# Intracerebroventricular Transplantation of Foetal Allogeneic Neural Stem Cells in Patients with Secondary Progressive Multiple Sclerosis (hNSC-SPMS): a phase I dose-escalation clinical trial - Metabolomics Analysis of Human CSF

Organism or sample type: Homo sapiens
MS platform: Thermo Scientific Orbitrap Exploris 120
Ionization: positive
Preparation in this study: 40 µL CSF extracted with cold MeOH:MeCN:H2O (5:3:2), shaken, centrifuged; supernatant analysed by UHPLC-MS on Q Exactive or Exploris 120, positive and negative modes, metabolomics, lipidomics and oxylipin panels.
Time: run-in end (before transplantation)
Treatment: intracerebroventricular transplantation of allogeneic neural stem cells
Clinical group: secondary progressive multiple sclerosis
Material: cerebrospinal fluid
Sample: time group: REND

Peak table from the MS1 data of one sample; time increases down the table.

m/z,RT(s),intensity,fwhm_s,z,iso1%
124.0871,216,3.0e5,1,-,-
83.0605,216,2.5e5,1,-,-
85.0762,216,5.1e5,1,-,-
87.0918,216,1.5e5,1,-,-
128.1184,216,1.3e5,1,-,-
431.9173,216,7.8e4,21,-,-
101.0711,216,7.5e4,1,-,-
676.8648,217,5.0e4,12,-,-
819.2775,217,4.6e4,3,-,-
669.1563,217,5.2e5,2,1,56
536.1657,217,4.7e5,4,-,-
610.1846,217,1.8e5,6,1,53
541.1212,217,1.8e5,5,-,-
777.1364,217,8.2e4,2,1,70
732.2243,217,6.2e4,3,1,59
793.2251,217,5.5e4,3,-,-
579.1058,217,4.5e4,2,-,-
817.2794,218,7.6e4,4,-,-
124.0871,218,3.4e5,1,-,-
83.0605,218,2.4e5,1,-,-
693.1173,218,2.2e5,2,1,62
688.1616,218,2.0e5,2,1,54
87.0918,218,1.7e5,1,-,-
538.1625,218,1.1e5,4,1,39
836.1244,218,4.6e4,2,1,49
835.1238,218,4.6e4,2,-,-
762.1810,218,4.3e5,2,1,64
537.1663,218,2.1e5,4,-,-
767.1364,218,2.0e5,3,-,-
542.1214,218,6.5e4,4,-,-
768.1364,218,1.7e5,2,1,65
731.6072,219,5.3e4,1,-,-
812.3240,219,5.0e4,4,-,-
361.2221,219,4.6e4,5,-,-
745.1540,219,1.1e5,4,-,-
804.2458,219,5.1e5,2,-,-
87.0918,219,4.9e5,1,-,-
163.0978,219,3.5e5,1,-,-
465.1273,219,8.4e4,1,-,-
88.0758,219,7.8e4,18,-,-
